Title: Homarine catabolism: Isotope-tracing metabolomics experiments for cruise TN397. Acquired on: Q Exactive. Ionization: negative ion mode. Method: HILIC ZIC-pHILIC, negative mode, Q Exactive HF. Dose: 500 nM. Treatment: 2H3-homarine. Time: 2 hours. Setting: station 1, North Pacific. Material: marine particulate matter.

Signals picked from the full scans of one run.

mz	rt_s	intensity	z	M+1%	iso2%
134.0462	176	5.5e4	-	-	-
213.0735	176	1.2e5	-	-	-
221.1546	176	6.3e4	-	-	-
96.9837	176	4.3e4	-	-	-
208.1100	177	9.6e4	-	-	-
61.0042	177	8.9e4	-	-	-
311.1690	177	4.6e4	-	-	-
183.0670	179	8.3e4	-	-	-
238.1277	179	6.3e4	-	-	-
157.0114	179	6.1e4	-	-	-
143.0345	179	5.3e4	-	-	-
108.0443	179	4.4e4	-	-	-
210.0591	180	1.8e5	-	-	-
112.0506	181	1.4e5	-	-	-
138.0299	181	1.3e5	-	-	-
117.0194	181	1.1e5	-	-	-
72.9919	181	9.6e4	-	-	-
94.0035	181	9.5e4	-	-	-
80.0242	181	9.2e4	-	-	-
93.0194	181	8.2e4	-	-	-
147.0304	181	7.4e4	-	-	-
119.0353	181	7.2e4	-	-	-
117.0447	181	6.4e4	-	-	-
159.0303	181	5.3e4	-	-	-
152.0821	181	4.9e4	-	-	-
137.0710	181	4.5e4	-	-	-
61.0368	182	9.1e4	-	-	-
71.0127	182	5.4e4	-	-	-
225.0891	183	8.6e4	-	-	-
176.0824	183	7.8e4	-	-	-
149.0824	183	7.1e4	-	-	-
211.0735	183	6.0e4	-	-	-
199.0734	183	5.9e4	-	-	-
176.0572	183	4.8e4	-	-	-
137.0539	183	3.9e4	-	-	-
151.0616	184	1.1e5	-	-	-
201.0778	184	8.5e4	-	-	-
136.9904	184	7.8e4	-	-	-
132.0387	184	5.6e4	-	-	-
169.0512	184	5.2e4	-	-	-
165.0408	184	4.1e4	-	-	-
227.2016	185	6.1e4	-	-	-
239.1130	185	4.8e4	-	-	-
281.2485	186	4.6e4	-	-	-
118.0400	187	4.3e5	-	-	-
256.2364	187	1.4e5	-	-	-
233.0668	187	8.8e4	-	-	-
134.0588	187	8.5e4	-	-	-
105.9823	187	7.2e4	-	-	-
126.0299	187	7.2e4	-	-	-
210.0784	187	7.1e4	-	-	-
106.0970	187	6.8e4	-	-	-
249.1780	187	6.5e4	-	-	-
196.0627	187	5.8e4	-	-	-
179.0568	187	5.7e4	-	-	-
178.0728	187	5.2e4	-	-	-
212.0177	187	4.2e4	-	-	-
125.0346	188	1.8e5	-	-	-
248.7661	188	9.9e4	-	-	-
211.9120	188	9.3e4	-	-	-
96.9838	188	6.5e4	-	-	-
61.9695	188	6.5e4	-	-	-
212.2354	188	6.1e4	-	-	-
101.0345	189	7.6e4	-	-	-
201.0889	189	6.2e4	-	-	-
311.1692	189	5.7e4	-	-	-
221.1545	190	5.3e4	-	-	-
61.0012	191	3.2e5	-	-	-
61.0430	192	5.5e4	-	-	-
336.3277	193	9.9e4	-	-	-
76.9688	194	3.4e5	-	-	-
115.0754	194	3.4e5	-	-	-
61.0271	194	1.0e5	-	-	-
191.0566	194	5.4e4	-	-	-
226.9767	194	4.8e4	-	-	-
129.0296	194	4.7e4	-	-	-
248.9001	194	3.8e4	-	-	-
211.0734	195	3.9e4	-	-	-
473.2829	196	4.7e4	-	-	-
117.0447	197	6.1e4	-	-	-
176.0571	197	5.8e4	-	-	-
228.0696	198	4.7e4	-	-	-
131.0434	198	4.6e4	-	-	-
76.9868	200	3.7e5	-	-	-
138.0663	200	3.1e5	-	-	-
134.0714	200	2.4e5	-	-	-
121.0397	200	2.1e5	-	-	-
137.0459	200	9.0e4	-	-	-
154.0613	200	7.5e4	-	-	-
68.0242	200	7.3e4	-	-	-
187.0732	200	7.1e4	-	-	-
119.0353	200	6.5e4	-	-	-
125.0710	200	6.0e4	-	-	-
96.0192	200	5.4e4	-	-	-
196.0624	200	4.7e4	-	-	-
149.0542	200	4.6e4	-	-	-
134.0462	200	4.3e4	-	-	-
147.0556	200	3.9e4	-	-	-
108.0449	200	3.8e4	-	-	-
82.0480	200	3.6e4	-	-	-
